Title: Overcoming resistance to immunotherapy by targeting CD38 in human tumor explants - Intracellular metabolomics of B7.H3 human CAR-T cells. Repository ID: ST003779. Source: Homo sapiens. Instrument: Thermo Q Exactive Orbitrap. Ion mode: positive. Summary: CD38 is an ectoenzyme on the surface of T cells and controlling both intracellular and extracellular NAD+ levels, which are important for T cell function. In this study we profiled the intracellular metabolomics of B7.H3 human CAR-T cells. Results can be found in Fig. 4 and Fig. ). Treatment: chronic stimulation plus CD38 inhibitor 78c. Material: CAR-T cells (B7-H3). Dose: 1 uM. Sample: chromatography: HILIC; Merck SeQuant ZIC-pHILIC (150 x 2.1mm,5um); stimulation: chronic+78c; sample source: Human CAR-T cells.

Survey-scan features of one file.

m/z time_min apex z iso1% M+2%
82.955 1.61 2.6e5 - - -
88.289 1.61 2.4e5 - - -
760.514 1.61 2.4e5 - - -
780.554 1.63 1.9e6 1 48 -
554.177 1.63 1.6e6 1 48 27
747.574 1.63 1.4e6 - - -
463.131 1.63 1.0e6 1 42 -
730.539 1.63 9.3e5 1 53 -
766.538 1.63 8.8e5 - - -
860.618 1.63 7.7e5 1 49 -
87.400 1.63 7.2e5 - - -
850.251 1.63 6.7e5 1 74 61
796.585 1.63 6.6e5 1 56 -
811.667 1.63 6.0e5 - - -
778.232 1.63 5.7e5 3 170 -
680.481 1.63 5.3e5 - - -
704.523 1.63 5.3e5 - - -
792.556 1.63 5.2e5 1 63 -
660.579 1.63 4.2e5 - - -
858.599 1.63 3.8e5 - - -
355.071 1.63 3.6e5 - - -
830.569 1.63 3.6e5 - - -
644.562 1.63 3.0e5 - - -
79.841 1.63 3.0e5 - - -
864.646 1.63 2.8e5 - - -
686.203 1.63 2.6e5 - - -
103.087 1.65 2.1e6 - - -
756.554 1.65 9.2e5 1 51 -
722.513 1.65 7.4e5 - - -
798.600 1.65 5.6e5 - - -
664.529 1.65 5.2e5 - - -
611.186 1.65 4.5e5 - - -
548.348 1.65 3.6e5 - - -
785.653 1.65 3.5e5 - - -
813.551 1.65 3.2e5 - - -
685.026 1.65 3.2e5 - - -
86.952 1.65 3.1e5 - - -
842.591 1.65 2.9e5 - - -
87.176 1.65 2.2e5 - - -
804.590 1.65 2.1e5 - - -
813.685 1.67 2.1e6 - - -
752.559 1.67 2.0e6 1 47 30
768.554 1.67 1.9e6 1 52 -
772.585 1.67 1.7e6 1 54 -
791.580 1.67 1.6e6 - - -
690.543 1.67 1.6e6 - - -
371.102 1.67 1.6e6 1 34 21
389.112 1.67 1.5e6 - - -
744.555 1.67 1.5e6 1 49 -
450.380 1.67 1.4e6 1 26 -
764.560 1.67 1.3e6 1 55 -
84.509 1.67 1.2e6 - - -
742.576 1.67 1.0e6 1 59 -
460.295 1.67 1.0e6 - - -
822.636 1.67 1.0e6 - - -
504.322 1.67 9.7e5 - - -
800.616 1.67 8.8e5 1 49 -
468.391 1.67 8.4e5 - - -
84.508 1.67 8.4e5 - - -
720.554 1.67 8.1e5 1 72 -
780.590 1.67 7.5e5 1 51 -
684.203 1.67 7.5e5 - - -
610.185 1.67 6.5e5 - - -
689.560 1.67 6.4e5 - - -
512.417 1.67 6.3e5 - - -
190.072 1.67 5.7e5 - - -
87.398 1.67 5.6e5 - - -
369.352 1.67 5.6e5 - - -
706.574 1.67 5.1e5 - - -
740.559 1.67 5.0e5 - - -
822.600 1.67 5.0e5 1 51 -
738.544 1.67 4.8e5 - - -
341.305 1.67 4.6e5 - - -
81.394 1.67 4.3e5 - - -
556.443 1.67 3.9e5 - - -
664.459 1.67 3.9e5 - - -
84.619 1.67 3.9e5 - - -
754.537 1.67 3.8e5 - - -
592.374 1.67 3.7e5 - - -
740.523 1.67 3.6e5 - - -
795.574 1.67 3.5e5 - - -
84.285 1.67 3.5e5 - - -
741.641 1.67 3.5e5 - - -
600.469 1.67 3.5e5 - - -
125.000 1.67 3.5e5 - - -
712.528 1.67 3.4e5 - - -
336.311 1.67 3.4e5 - - -
87.511 1.67 3.4e5 - - -
688.525 1.67 3.2e5 - - -
149.045 1.67 3.2e5 - - -
714.543 1.67 3.2e5 - - -
81.393 1.67 3.1e5 - - -
248.059 1.67 3.1e5 - - -
806.606 1.67 2.9e5 - - -
173.133 1.67 2.9e5 - - -
79.841 1.67 2.8e5 - - -
88.289 1.67 2.7e5 - - -
674.511 1.67 2.7e5 - - -
925.272 1.67 2.6e5 - - -
82.956 1.67 2.6e5 - - -
